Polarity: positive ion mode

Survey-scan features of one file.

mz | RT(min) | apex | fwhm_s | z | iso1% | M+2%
1056.529 | 11.52 | 1.3e2 | 7 | 1 | 64 | 23
452.211 | 11.52 | 8.7e1 | 8 | - | - | -
542.278 | 11.53 | 1.3e2 | 9 | - | - | -
579.243 | 11.57 | 2.2e2 | 14 | 1 | 35 | -
333.230 | 11.57 | 9.8e1 | 4 | - | - | -
1051.525 | 11.59 | 3.3e2 | 7 | 1 | 60 | 27
354.253 | 11.59 | 2.1e2 | 13 | 1 | 20 | -
532.311 | 11.59 | 2.0e2 | 15 | 1 | 37 | -
497.278 | 11.59 | 1.0e2 | 14 | - | - | -
353.249 | 11.59 | 7.7e2 | 15 | 1 | 29 | 5
537.266 | 11.59 | 7.4e2 | 15 | 1 | 32 | 13
335.244 | 11.59 | 2.0e2 | 17 | - | - | -
261.213 | 11.59 | 1.9e2 | 11 | 1 | 21 | -
560.343 | 11.59 | 1.2e2 | 5 | - | - | -
543.246 | 11.59 | 8.8e1 | 7 | - | - | -
335.241 | 11.60 | 1.7e2 | 5 | 1 | 28 | -
546.328 | 11.60 | 1.3e2 | 10 | - | - | -
560.338 | 11.60 | 1.3e2 | 11 | - | - | -
522.248 | 11.76 | 2.2e2 | 12 | 1 | 33 | -
279.222 | 11.76 | 1.4e2 | 10 | - | - | -
496.309 | 11.86 | 2.0e2 | 13 | - | - | -
489.233 | 11.87 | 9.5e1 | 14 | - | - | -
454.267 | 12.11 | 4.5e2 | 13 | - | - | -
455.268 | 12.13 | 1.3e2 | 12 | - | - | -
496.305 | 12.18 | 1.5e3 | 13 | 1 | 30 | 7
579.254 | 12.18 | 1.1e2 | 17 | 1 | 29 | -
522.321 | 12.25 | 2.8e2 | 12 | 1 | 30 | -
480.284 | 12.48 | 1.1e2 | 9 | - | - | -
522.320 | 12.53 | 7.1e2 | 11 | 1 | 29 | 8
873.451 | 13.04 | 2.0e2 | 7 | 1 | 48 | 18
895.429 | 13.05 | 2.9e2 | 13 | 1 | 56 | 23
890.474 | 13.05 | 1.5e2 | 12 | 1 | 48 | -
659.314 | 13.05 | 9.7e1 | 5 | - | - | -
531.369 | 13.06 | 3.2e2 | 12 | 1 | 40 | -
711.415 | 13.06 | 2.0e2 | 11 | 1 | 50 | 15
465.190 | 13.06 | 1.6e2 | 12 | 2 | 55 | -
466.192 | 13.08 | 8.8e1 | 9 | - | - | -
337.259 | 13.26 | 1.8e2 | 29 | - | - | -
353.252 | 13.37 | 1.4e2 | 7 | - | - | -
337.262 | 13.53 | 1.1e2 | 10 | - | - | -
447.226 | 13.54 | 1.7e2 | 16 | - | - | -
483.245 | 13.54 | 8.7e1 | 14 | - | - | -
311.244 | 13.56 | 5.7e2 | 19 | - | - | -
465.234 | 13.57 | 2.1e2 | 18 | 1 | 26 | -
505.221 | 13.61 | 1.9e2 | 18 | - | - | -
539.157 | 13.61 | 1.2e2 | 12 | - | - | -
312.248 | 13.61 | 1.4e2 | 11 | - | - | -
337.265 | 13.68 | 9.7e1 | 5 | - | - | -
336.311 | 13.74 | 1.9e2 | 7 | - | - | -
417.219 | 13.74 | 1.1e2 | 25 | - | - | -
524.337 | 13.80 | 2.2e2 | 7 | - | - | -
352.305 | 14.12 | 3.5e2 | 5 | 1 | 29 | 5
374.285 | 14.14 | 2.5e2 | 5 | 1 | 33 | -
335.136 | 14.15 | 4.4e2 | 5 | - | - | -
337.136 | 14.15 | 1.9e2 | 4 | - | - | -
261.213 | 14.15 | 9.8e1 | 4 | - | - | -
279.215 | 14.16 | 1.1e3 | 5 | - | - | -
280.225 | 14.16 | 3.3e2 | 5 | - | - | -
337.131 | 14.16 | 2.0e2 | 6 | - | - | -
333.136 | 14.16 | 9.0e1 | 5 | - | - | -
497.279 | 14.22 | 3.9e2 | 5 | 1 | 39 | -
385.171 | 14.22 | 1.8e2 | 9 | 1 | 27 | -
694.401 | 14.22 | 1.0e2 | 7 | - | - | -
733.394 | 14.22 | 3.4e3 | 8 | 1 | 43 | 12
531.364 | 14.22 | 2.2e3 | 8 | 1 | 42 | 8
711.413 | 14.22 | 1.5e3 | 7 | 1 | 41 | 12
549.377 | 14.22 | 1.1e3 | 8 | 1 | 41 | 9
728.439 | 14.22 | 5.4e2 | 8 | 1 | 43 | 14
739.370 | 14.22 | 4.9e2 | 7 | 2 | 83 | -
756.467 | 14.22 | 4.8e2 | 6 | 1 | 49 | 17
335.242 | 14.22 | 4.1e2 | 5 | 1 | 22 | -
742.447 | 14.22 | 4.0e2 | 7 | 1 | 47 | -
693.406 | 14.22 | 2.5e2 | 7 | 1 | 39 | -
271.077 | 14.22 | 1.6e2 | 6 | - | - | -
1444.768 | 14.22 | 1.5e2 | 4 | 1 | 55 | -
707.344 | 14.22 | 1.4e2 | 7 | 1 | 44 | -
627.300 | 14.22 | 1.1e2 | 7 | - | - | -
384.173 | 14.23 | 3.3e2 | 9 | - | - | -
1443.776 | 14.23 | 1.7e2 | 6 | 1 | 74 | 51
813.330 | 14.23 | 1.6e2 | 8 | 1 | 52 | -
1094.557 | 14.23 | 1.3e2 | 6 | 2 | 133 | -
667.335 | 14.23 | 1.2e2 | 7 | 1 | 41 | -
741.356 | 14.24 | 1.7e2 | 8 | - | - | -
767.331 | 14.24 | 1.1e2 | 7 | - | - | -
625.281 | 14.25 | 1.1e2 | 8 | 2 | 65 | -
385.675 | 14.25 | 8.6e1 | 8 | - | - | -
384.677 | 14.26 | 1.4e2 | 9 | - | - | -
352.303 | 14.27 | 9.5e1 | 6 | - | - | -
815.326 | 14.27 | 1.0e2 | 8 | - | - | -
466.244 | 14.27 | 9.0e1 | 7 | - | - | -
271.182 | 14.28 | 2.0e2 | 7 | - | - | -
433.220 | 14.28 | 1.2e2 | 7 | - | - | -
337.258 | 14.29 | 1.4e2 | 9 | 1 | 27 | -
263.228 | 14.30 | 1.6e2 | 5 | 1 | 28 | -
355.267 | 14.30 | 1.1e2 | 5 | - | - | -
600.375 | 14.31 | 6.9e2 | 3 | 1 | 47 | -
633.369 | 14.31 | 2.7e2 | 4 | 1 | 47 | -
599.366 | 14.31 | 2.7e2 | 5 | - | - | -
617.377 | 14.31 | 2.4e2 | 5 | 1 | 47 | 15
616.364 | 14.31 | 1.6e2 | 5 | - | - | -
615.361 | 14.31 | 1.4e2 | 6 | - | - | -
466.237 | 14.47 | 2.4e2 | 26 | - | - | -
352.303 | 14.49 | 8.4e1 | 5 | - | - | -
311.246 | 14.51 | 3.0e2 | 19 | 1 | 23 | -
467.239 | 14.51 | 8.9e1 | 12 | - | - | -
540.156 | 14.51 | 8.8e1 | 18 | - | - | -
271.085 | 14.52 | 8.5e1 | 12 | - | - | -
465.231 | 14.53 | 9.4e2 | 26 | - | - | -
447.222 | 14.54 | 9.1e2 | 25 | 1 | 27 | 8
270.087 | 14.54 | 1.8e2 | 26 | - | - | -
965.456 | 14.54 | 1.6e2 | 18 | 1 | 48 | -
763.404 | 14.54 | 1.0e2 | 7 | 1 | 55 | -
539.156 | 14.54 | 2.6e2 | 27 | - | - | -
541.156 | 14.54 | 1.4e2 | 30 | - | - | -
483.242 | 14.54 | 9.6e1 | 24 | 1 | 32 | -
505.221 | 14.55 | 4.5e2 | 27 | - | - | -
987.443 | 14.56 | 8.7e1 | 17 | 1 | 47 | -
271.088 | 14.60 | 9.9e1 | 7 | 2 | 22 | -
506.226 | 14.60 | 1.3e2 | 24 | - | - | -
256.254 | 14.62 | 4.0e2 | 5 | - | - | -
637.258 | 14.66 | 1.5e3 | 3 | 1 | 35 | 9
659.240 | 14.66 | 3.3e2 | 3 | 1 | 40 | -
654.288 | 14.66 | 2.3e2 | 4 | 1 | 40 | -
737.315 | 14.66 | 1.8e2 | 3 | 1 | 61 | -
682.319 | 14.66 | 1.7e2 | 4 | - | - | -
668.298 | 14.66 | 8.8e1 | 3 | - | - | -
731.377 | 14.68 | 2.5e2 | 6 | 1 | 42 | 14
529.357 | 14.69 | 8.6e1 | 4 | - | - | -
311.244 | 14.73 | 1.5e2 | 8 | - | - | -
507.233 | 14.74 | 1.2e2 | 12 | - | - | -
539.153 | 14.77 | 1.3e2 | 9 | - | - | -
509.395 | 14.82 | 8.5e1 | 4 | - | - | -
874.458 | 14.82 | 8.4e1 | 4 | - | - | -
313.261 | 14.85 | 2.3e2 | 38 | - | - | -
282.267 | 14.87 | 3.2e2 | 4 | 1 | 27 | -
541.164 | 14.96 | 1.0e2 | 7 | 1 | 37 | -
354.319 | 14.97 | 2.2e2 | 7 | - | - | -
336.307 | 14.97 | 1.1e2 | 3 | - | - | -
376.300 | 14.98 | 2.5e2 | 7 | 1 | 32 | -
338.160 | 14.98 | 9.5e1 | 6 | - | - | -
337.150 | 14.99 | 3.8e2 | 3 | - | - | -
507.237 | 14.99 | 2.2e2 | 37 | 1 | 26 | -
263.228 | 14.99 | 9.3e1 | 4 | - | - | -
339.148 | 15.00 | 1.6e2 | 5 | 1 | 31 | -
735.406 | 15.02 | 3.3e2 | 7 | 1 | 47 | -
336.312 | 15.03 | 1.2e2 | 8 | - | - | -
735.412 | 15.08 | 3.4e2 | 8 | - | - | -
308.282 | 15.09 | 1.4e2 | 5 | 1 | 24 | -
143.963 | 15.10 | 1.3e2 | 38 | - | - | -
141.981 | 15.11 | 1.1e2 | 6 | - | - | -
113.019 | 15.11 | 9.1e1 | 47 | - | - | -
139.990 | 15.12 | 2.1e2 | 49 | - | - | -
243.879 | 15.12 | 8.4e1 | 22 | - | - | -
111.019 | 15.13 | 8.0e2 | 59 | - | - | -
100.513 | 15.13 | 2.3e2 | 45 | - | - | -
184.984 | 15.13 | 1.4e2 | 57 | - | - | -
140.997 | 15.14 | 9.5e1 | 35 | - | - | -
111.524 | 15.16 | 1.6e2 | 48 | - | - | -
112.521 | 15.17 | 9.9e1 | 49 | - | - | -
112.018 | 15.19 | 4.6e2 | 50 | - | - | -
829.447 | 15.23 | 1.0e2 | 8 | - | - | -
829.434 | 15.24 | 9.3e1 | 9 | 1 | 55 | -
559.096 | 15.31 | 9.2e1 | 3 | - | - | -
593.233 | 15.31 | 7.4e2 | 4 | 1 | 40 | -
141.980 | 15.37 | 1.3e2 | 10 | - | - | -
334.297 | 15.42 | 1.6e2 | 4 | - | - | -
143.962 | 15.46 | 9.4e1 | 6 | - | - | -
441.293 | 15.52 | 1.6e2 | 3 | - | - | -
617.377 | 15.59 | 1.1e2 | 4 | - | - | -
600.379 | 15.59 | 1.0e2 | 4 | 1 | 42 | -
552.516 | 15.64 | 9.0e1 | 6 | - | - | -
143.964 | 15.64 | 8.5e1 | 4 | - | - | -
571.357 | 15.68 | 5.5e2 | 3 | 1 | 44 | 11
531.366 | 15.68 | 1.6e2 | 3 | - | - | -
937.506 | 15.69 | 1.3e2 | 13 | 1 | 47 | 19
550.494 | 15.71 | 8.4e1 | 14 | - | - | -
538.502 | 15.71 | 8.4e1 | 21 | - | - | -
552.506 | 15.76 | 9.2e1 | 9 | 1 | 45 | -
395.199 | 15.79 | 2.7e2 | 4 | 1 | 28 | 53
564.504 | 15.80 | 9.3e1 | 5 | - | - | -
578.528 | 15.80 | 9.2e1 | 8 | - | - | -
711.411 | 15.86 | 3.7e2 | 4 | 1 | 42 | -
566.522 | 15.86 | 8.6e1 | 31 | - | - | -
590.520 | 15.87 | 8.8e1 | 28 | - | - | -
594.550 | 15.88 | 8.4e1 | 15 | - | - | -
737.431 | 15.90 | 1.0e2 | 4 | - | - | -
566.526 | 15.91 | 1.0e2 | 25 | 1 | 42 | -
564.512 | 15.92 | 8.4e1 | 8 | - | - | -
813.447 | 15.94 | 2.8e2 | 7 | 1 | 51 | -
285.287 | 15.96 | 2.7e2 | 4 | - | - | -
604.537 | 15.97 | 8.8e1 | 40 | - | - | -
600.369 | 15.99 | 1.4e2 | 4 | 1 | 40 | -
599.366 | 15.99 | 1.2e2 | 3 | - | - | -
250.170 | 16.02 | 1.1e2 | 4 | - | - | -
349.259 | 16.02 | 9.6e1 | 3 | - | - | -
311.293 | 16.02 | 1.4e3 | 4 | 1 | 20 | -
367.267 | 16.02 | 5.1e2 | 3 | - | - | -
293.271 | 16.02 | 3.0e2 | 5 | 1 | 22 | -
619.565 | 16.02 | 1.3e2 | 4 | - | - | -
310.272 | 16.03 | 2.2e3 | 3 | - | - | -
580.540 | 16.03 | 9.5e1 | 27 | 1 | 55 | -
332.284 | 16.03 | 8.5e1 | 3 | - | - | -
620.566 | 16.04 | 1.1e2 | 13 | 1 | 44 | -
552.512 | 16.06 | 8.9e1 | 30 | 1 | 36 | -
594.552 | 16.08 | 9.0e1 | 14 | 1 | 50 | -
580.534 | 16.10 | 9.2e1 | 6 | - | - | -
606.552 | 16.11 | 8.7e1 | 14 | - | - | -
592.538 | 16.13 | 9.7e1 | 49 | - | - | -
580.544 | 16.15 | 8.7e1 | 8 | - | - | -
336.302 | 16.18 | 1.5e3 | 3 | - | - | -
337.312 | 16.18 | 5.1e2 | 3 | 1 | 20 | -
319.283 | 16.18 | 4.0e2 | 3 | 1 | 32 | -
290.199 | 16.19 | 1.3e2 | 2 | - | - | -
594.545 | 16.19 | 9.0e1 | 4 | - | - | -
578.521 | 16.19 | 9.2e1 | 50 | - | - | -
580.538 | 16.25 | 9.2e1 | 22 | - | - | -
607.247 | 16.31 | 1.5e2 | 3 | - | - | -
606.554 | 16.37 | 8.8e1 | 14 | - | - | -
594.554 | 16.40 | 8.5e1 | 16 | - | - | -
613.139 | 16.41 | 9.2e1 | 10 | - | - | -
610.141 | 16.43 | 4.3e2 | 10 | 1 | 62 | -
101.075 | 16.43 | 1.6e2 | 70 | - | - | -
624.162 | 16.44 | 9.2e1 | 8 | - | - | -
606.549 | 16.44 | 9.1e1 | 7 | - | - | -
612.138 | 16.46 | 1.8e2 | 8 | - | - | -
592.534 | 16.50 | 8.4e1 | 13 | - | - | -
324.309 | 16.52 | 2.2e2 | 3 | - | - | -
594.551 | 16.57 | 9.8e1 | 4 | - | - | -
413.239 | 16.65 | 1.5e3 | 4 | 1 | 31 | 5
391.261 | 16.65 | 5.6e2 | 4 | 1 | 26 | -
803.480 | 16.65 | 3.7e2 | 3 | 1 | 56 | 21
149.025 | 16.65 | 1.7e2 | 3 | 1 | 13 | -
393.275 | 16.68 | 3.2e2 | 4 | 1 | 26 | -
394.284 | 16.69 | 9.4e1 | 4 | - | - | -
536.127 | 16.79 | 1.6e3 | 6 | 1 | 53 | 41
519.108 | 16.79 | 9.0e1 | 5 | 1 | 52 | -
541.084 | 16.79 | 7.9e2 | 6 | 1 | 50 | 38
550.148 | 16.79 | 1.1e2 | 6 | 1 | 57 | -
540.125 | 16.80 | 9.9e1 | 5 | - | - | -
606.548 | 16.91 | 8.4e1 | 12 | - | - | -
957.480 | 16.97 | 1.7e2 | 4 | 1 | 56 | -
340.516 | 16.99 | 2.2e2 | 3 | - | - | -
675.621 | 17.00 | 5.1e3 | 3 | 1 | 49 | 14
338.858 | 17.00 | 2.0e3 | 4 | - | - | -
340.362 | 17.00 | 1.4e3 | 2 | - | - | -
340.011 | 17.00 | 1.2e3 | 2 | - | - | -
339.115 | 17.00 | 1.1e3 | 4 | - | - | -
321.297 | 17.00 | 9.1e2 | 4 | 1 | 30 | -
340.763 | 17.00 | 8.2e2 | 3 | - | - | -
339.864 | 17.00 | 8.0e2 | 2 | - | - | -
339.635 | 17.00 | 7.0e2 | 4 | - | - | -
341.283 | 17.00 | 4.7e2 | 2 | - | - | -
340.152 | 17.00 | 4.0e2 | 4 | - | - | -
340.909 | 17.00 | 4.0e2 | 2 | - | - | -
341.142 | 17.00 | 3.7e2 | 4 | - | - | -
340.256 | 17.00 | 3.6e2 | 2 | - | - | -
338.990 | 17.00 | 2.8e2 | 2 | - | - | -
339.497 | 17.00 | 2.8e2 | 3 | - | - | -
339.777 | 17.00 | 2.6e2 | 3 | - | - | -
360.308 | 17.00 | 1.9e2 | 5 | 1 | 27 | -
954.535 | 17.00 | 1.7e2 | 7 | 1 | 72 | 24
303.291 | 17.00 | 1.3e2 | 4 | 1 | 30 | -
374.288 | 17.00 | 1.2e2 | 4 | - | - | -
342.036 | 17.00 | 8.8e1 | 3 | - | - | -
959.487 | 17.01 | 1.1e3 | 7 | 1 | 54 | 18
266.163 | 17.01 | 2.5e2 | 5 | 1 | 20 | -
228.189 | 17.01 | 2.2e2 | 5 | 1 | 17 | -
697.602 | 17.01 | 1.8e2 | 5 | 1 | 56 | -
407.308 | 17.01 | 1.7e2 | 4 | - | - | -
955.524 | 17.01 | 1.1e2 | 8 | - | - | -
338.757 | 17.01 | 1.2e3 | 4 | - | - | -
250.168 | 17.01 | 4.7e2 | 6 | - | - | -
313.320 | 17.01 | 1.2e2 | 4 | - | - | -
649.609 | 17.01 | 9.5e1 | 3 | - | - | -
613.450 | 17.01 | 9.4e1 | 5 | - | - | -
312.310 | 17.02 | 5.3e2 | 3 | - | - | -
933.436 | 17.06 | 1.4e2 | 10 | 1 | 55 | -
634.572 | 17.07 | 9.6e1 | 4 | - | - | -
620.559 | 17.08 | 9.1e1 | 6 | - | - | -
618.551 | 17.08 | 9.0e1 | 8 | - | - | -
662.599 | 17.08 | 8.6e1 | 4 | - | - | -
441.272 | 17.10 | 2.9e2 | 15 | 1 | 29 | -
419.292 | 17.10 | 1.8e2 | 13 | - | - | -
708.457 | 17.11 | 1.2e2 | 6 | - | - | -
685.383 | 17.12 | 3.2e2 | 7 | 1 | 54 | -
763.462 | 17.12 | 1.3e2 | 6 | - | - | -
663.403 | 17.12 | 1.1e2 | 5 | 1 | 46 | -
634.583 | 17.12 | 1.0e2 | 2 | - | - | -
750.461 | 17.12 | 3.8e2 | 6 | 1 | 53 | 17
764.475 | 17.12 | 2.6e2 | 6 | 1 | 47 | -
646.571 | 17.14 | 8.8e1 | 8 | - | - | -
578.524 | 17.15 | 9.8e1 | 10 | - | - | -
610.578 | 17.16 | 9.8e1 | 24 | - | - | -
604.534 | 17.16 | 9.5e1 | 12 | - | - | -
562.492 | 17.17 | 8.9e1 | 31 | - | - | -
650.595 | 17.19 | 8.9e1 | 5 | - | - | -
580.533 | 17.20 | 1.2e2 | 8 | - | - | -
622.579 | 17.20 | 1.1e2 | 20 | - | - | -
632.561 | 17.20 | 9.8e1 | 41 | - | - | -
578.520 | 17.20 | 9.7e1 | 26 | - | - | -
634.578 | 17.21 | 1.2e2 | 8 | 1 | 50 | -
622.387 | 17.23 | 9.8e1 | 4 | - | - | -
618.551 | 17.23 | 9.7e1 | 24 | - | - | -
582.551 | 17.23 | 9.2e1 | 63 | - | - | -
564.506 | 17.23 | 8.6e1 | 14 | - | - | -
620.564 | 17.24 | 1.3e2 | 33 | - | - | -
592.536 | 17.27 | 1.1e2 | 24 | - | - | -
620.558 | 17.27 | 1.1e2 | 6 | - | - | -
646.577 | 17.27 | 9.4e1 | 14 | - | - | -
566.522 | 17.27 | 9.3e1 | 15 | - | - | -
606.548 | 17.28 | 1.1e2 | 17 | - | - | -
604.533 | 17.28 | 9.5e1 | 21 | - | - | -
226.947 | 17.28 | 1.0e2 | 22 | - | - | -
608.566 | 17.29 | 1.2e2 | 14 | - | - | -
660.586 | 17.30 | 8.8e1 | 19 | - | - | -
650.601 | 17.31 | 9.1e1 | 22 | - | - | -
621.390 | 17.32 | 4.2e2 | 16 | 1 | 40 | -
604.535 | 17.32 | 8.6e1 | 3 | - | - | -
568.537 | 17.33 | 9.9e1 | 17 | - | - | -
580.536 | 17.35 | 1.0e2 | 25 | 1 | 52 | -
606.545 | 17.36 | 1.0e2 | 3 | - | - | -
636.591 | 17.37 | 1.0e2 | 21 | - | - | -
648.593 | 17.41 | 1.0e2 | 17 | - | - | -
797.453 | 17.44 | 5.3e3 | 3 | 1 | 47 | 14
731.376 | 17.44 | 4.1e2 | 2 | 1 | 42 | -
821.471 | 17.44 | 3.6e2 | 6 | - | - | -
865.435 | 17.44 | 3.2e2 | 4 | 1 | 54 | 14
613.441 | 17.44 | 2.4e2 | 2 | - | - | -
753.343 | 17.44 | 2.2e2 | 3 | - | - | -
1021.555 | 17.44 | 1.4e2 | 5 | 1 | 67 | -
771.404 | 17.45 | 5.8e2 | 3 | 1 | 51 | 13
792.498 | 17.45 | 5.7e2 | 3 | 1 | 60 | -
691.352 | 17.45 | 3.1e2 | 3 | 1 | 40 | -
833.401 | 17.45 | 1.1e2 | 3 | - | - | -
608.556 | 17.45 | 9.2e1 | 6 | - | - | -
821.478 | 17.45 | 3.3e2 | 10 | - | - | -
606.554 | 17.46 | 1.2e2 | 16 | - | - | -
596.558 | 17.46 | 9.4e1 | 11 | - | - | -
592.541 | 17.47 | 1.0e2 | 7 | - | - | -
624.597 | 17.47 | 8.5e1 | 4 | - | - | -
634.576 | 17.48 | 1.1e2 | 24 | - | - | -
552.509 | 17.48 | 8.5e1 | 19 | - | - | -
650.611 | 17.49 | 8.8e1 | 4 | - | - | -
594.553 | 17.50 | 1.0e2 | 4 | - | - | -
590.515 | 17.50 | 8.6e1 | 26 | - | - | -
594.549 | 17.53 | 1.1e2 | 17 | - | - | -
564.505 | 17.55 | 8.6e1 | 12 | - | - | -
608.563 | 17.56 | 1.0e2 | 17 | - | - | -
592.531 | 17.58 | 9.1e1 | 14 | - | - | -
467.072 | 17.61 | 8.0e2 | 3 | - | - | -
468.074 | 17.61 | 4.1e2 | 3 | - | - | -
144.983 | 17.61 | 2.8e2 | 6 | - | - | -
146.982 | 17.61 | 1.4e2 | 4 | - | - | -
470.076 | 17.61 | 1.0e2 | 3 | - | - | -
103.962 | 17.61 | 9.5e1 | 4 | - | - | -
265.955 | 17.61 | 1.0e2 | 4 | - | - | -
498.869 | 17.67 | 1.5e2 | 11 | - | - | -
362.908 | 17.67 | 1.8e2 | 11 | - | - | -
702.812 | 17.67 | 1.8e2 | 11 | - | - | -
226.946 | 17.68 | 3.5e2 | 12 | - | - | -
158.965 | 17.69 | 1.7e2 | 13 | - | - | -
634.831 | 17.69 | 1.6e2 | 11 | - | - | -
974.731 | 17.69 | 9.7e1 | 6 | - | - | -
430.889 | 17.70 | 2.9e2 | 12 | 1 | 8 | -
566.849 | 17.70 | 1.7e2 | 6 | 1 | 11 | -
770.788 | 17.70 | 1.7e2 | 10 | - | - | -
838.770 | 17.70 | 1.5e2 | 11 | 1 | 16 | -
606.543 | 17.71 | 8.6e1 | 11 | - | - | -
906.750 | 17.72 | 1.1e2 | 11 | - | - | -
608.572 | 17.75 | 1.1e2 | 4 | - | - | -
636.586 | 17.76 | 9.6e1 | 12 | - | - | -
622.578 | 17.77 | 1.0e2 | 3 | - | - | -
592.541 | 17.78 | 1.0e2 | 4 | - | - | -
634.581 | 17.79 | 9.8e1 | 4 | 1 | 45 | -
490.784 | 17.81 | 5.3e2 | 2 | - | - | -
486.791 | 17.81 | 2.3e2 | 3 | - | - | -
149.955 | 17.82 | 2.6e2 | 2 | - | - | -
299.874 | 17.82 | 1.8e2 | 3 | - | - | -
151.951 | 17.82 | 1.8e2 | 3 | - | - | -
111.524 | 17.82 | 1.5e2 | 2 | - | - | -
190.980 | 17.82 | 9.0e1 | 2 | - | - | -
182.965 | 17.83 | 2.7e2 | 5 | - | - | -
115.970 | 17.83 | 1.1e2 | 3 | - | - | -
421.769 | 17.83 | 8.9e1 | 3 | - | - | -
223.984 | 17.83 | 1.4e2 | 4 | - | - | -
241.875 | 17.88 | 5.0e2 | 5 | 1 | 22 | -
282.901 | 17.88 | 1.2e2 | 4 | - | - | -
213.886 | 17.89 | 1.3e2 | 5 | 1 | 14 | -
158.960 | 17.93 | 4.4e2 | 19 | 1 | 16 | -
110.022 | 17.94 | 2.1e2 | 15 | - | - | -
111.985 | 17.94 | 1.2e2 | 8 | - | - | -
182.982 | 17.95 | 1.9e2 | 14 | - | - | -
111.980 | 17.95 | 1.1e2 | 15 | - | - | -
128.955 | 17.96 | 1.9e2 | 19 | - | - | -
154.990 | 17.96 | 1.8e2 | 15 | - | - | -
130.969 | 17.98 | 2.6e2 | 20 | - | - | -
113.964 | 18.03 | 5.9e2 | 30 | - | - | -
246.858 | 18.18 | 1.5e2 | 8 | - | - | -
141.958 | 18.21 | 6.1e2 | 51 | 1 | 11 | 7
182.979 | 18.24 | 8.4e1 | 5 | - | - | -
